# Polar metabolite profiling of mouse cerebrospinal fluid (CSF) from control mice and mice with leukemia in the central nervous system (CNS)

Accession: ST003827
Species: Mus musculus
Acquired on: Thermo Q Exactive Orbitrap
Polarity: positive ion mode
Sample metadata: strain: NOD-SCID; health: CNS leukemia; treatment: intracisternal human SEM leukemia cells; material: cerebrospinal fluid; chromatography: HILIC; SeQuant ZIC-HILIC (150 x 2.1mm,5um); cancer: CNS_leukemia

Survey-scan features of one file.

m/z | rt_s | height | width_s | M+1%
163.050 | 226 | 1.6e5 | 13 | -
312.129 | 227 | 9.0e5 | 21 | -
268.049 | 227 | 7.9e5 | 13 | -
158.190 | 227 | 5.7e5 | 25 | -
141.102 | 227 | 5.0e5 | 17 | -
395.088 | 227 | 4.9e5 | 11 | -
127.091 | 227 | 4.8e5 | 9 | -
286.072 | 227 | 4.6e5 | 9 | -
173.044 | 227 | 3.6e5 | 21 | -
312.070 | 227 | 2.0e5 | 27 | -
876.919 | 227 | 1.8e5 | 13 | -
353.097 | 227 | 1.6e5 | 10 | -
99.055 | 229 | 1.8e6 | 16 | -
113.023 | 229 | 5.2e5 | 14 | -
198.087 | 229 | 2.4e5 | 17 | -
194.084 | 229 | 1.6e5 | 24 | -
127.050 | 231 | 9.9e5 | 13 | -
235.007 | 231 | 9.3e5 | 17 | -
125.082 | 231 | 8.4e5 | 16 | -
229.064 | 231 | 5.6e5 | 17 | -
182.117 | 231 | 4.0e5 | 21 | -
369.092 | 231 | 3.6e5 | 87 | -
200.103 | 231 | 3.5e5 | 25 | -
357.128 | 231 | 2.8e5 | 57 | -
300.088 | 231 | 2.6e5 | 8 | -
390.046 | 231 | 2.6e5 | 10 | -
115.039 | 232 | 1.6e6 | 21 | -
150.055 | 232 | 1.5e6 | 21 | -
229.118 | 232 | 8.7e5 | 57 | -
478.952 | 232 | 5.9e5 | 55 | -
345.080 | 232 | 4.7e5 | 43 | -
197.055 | 232 | 3.7e5 | 21 | -
875.917 | 232 | 3.4e5 | 30 | -
151.079 | 232 | 3.3e5 | 21 | -
260.123 | 232 | 2.7e5 | 11 | -
362.107 | 232 | 2.6e5 | 40 | -
96.044 | 232 | 2.1e5 | 13 | -
268.092 | 232 | 2.1e5 | 22 | -
459.974 | 232 | 2.0e5 | 35 | -
257.046 | 232 | 2.0e5 | 8 | -
310.103 | 232 | 1.8e5 | 16 | -
257.098 | 232 | 1.8e5 | 13 | -
446.018 | 232 | 1.7e5 | 13 | -
256.964 | 232 | 1.6e5 | 13 | -
214.107 | 232 | 1.5e5 | 17 | -
179.081 | 234 | 8.4e5 | 46 | -
404.118 | 234 | 7.5e5 | 38 | -
189.087 | 234 | 6.1e5 | 22 | -
121.039 | 234 | 5.6e5 | 30 | -
170.092 | 234 | 4.8e5 | 21 | -
232.100 | 234 | 2.2e5 | 25 | -
326.134 | 234 | 1.9e5 | 19 | -
213.123 | 234 | 1.9e5 | 8 | -
152.070 | 234 | 1.8e5 | 25 | -
328.113 | 234 | 1.2e5 | 21 | -
186.123 | 235 | 3.0e5 | 33 | -
231.133 | 235 | 2.2e5 | 25 | -
140.082 | 235 | 2.0e5 | 30 | -
150.112 | 237 | 1.7e6 | 13 | -
240.086 | 237 | 1.5e6 | 19 | -
314.105 | 237 | 9.7e5 | 44 | 17
215.066 | 237 | 5.8e5 | 46 | -
155.045 | 237 | 5.7e5 | 75 | -
325.130 | 237 | 2.6e5 | 49 | -
235.912 | 237 | 2.2e5 | 11 | -
205.082 | 237 | 1.6e5 | 22 | -
226.071 | 238 | 5.4e5 | 35 | -
241.150 | 238 | 5.2e5 | 38 | -
172.066 | 238 | 4.6e5 | 14 | -
268.103 | 238 | 3.7e5 | 21 | -
275.075 | 238 | 2.5e5 | 30 | -
289.102 | 238 | 2.3e5 | 40 | -
260.112 | 238 | 2.0e5 | 27 | -
180.102 | 238 | 1.8e5 | 13 | -
324.118 | 238 | 1.8e5 | 27 | -
228.098 | 238 | 1.8e5 | 21 | -
160.097 | 238 | 1.7e5 | 32 | -
412.936 | 238 | 1.6e5 | 46 | -
215.074 | 238 | 1.5e5 | 49 | -
114.055 | 240 | 1.3e6 | 27 | -
160.133 | 240 | 1.0e6 | 27 | -
172.052 | 240 | 6.0e5 | 16 | -
326.086 | 240 | 2.6e5 | 27 | -
271.128 | 240 | 2.3e5 | 41 | -
175.082 | 240 | 2.2e5 | 14 | -
234.133 | 240 | 2.1e5 | 25 | -
193.061 | 240 | 1.9e5 | 33 | -
401.082 | 240 | 1.8e5 | 41 | -
108.044 | 240 | 1.7e5 | 17 | -
278.112 | 240 | 1.2e5 | 10 | -
104.070 | 242 | 2.1e6 | 29 | -
217.081 | 242 | 1.1e6 | 55 | -
257.090 | 242 | 9.2e5 | 65 | -
172.068 | 242 | 7.9e5 | 17 | -
475.011 | 242 | 5.6e5 | 62 | -
228.105 | 242 | 2.2e5 | 38 | -
172.096 | 242 | 1.7e5 | 10 | -
184.079 | 242 | 1.5e5 | 21 | -
256.100 | 243 | 2.0e5 | 25 | -
405.121 | 243 | 1.3e5 | 11 | -
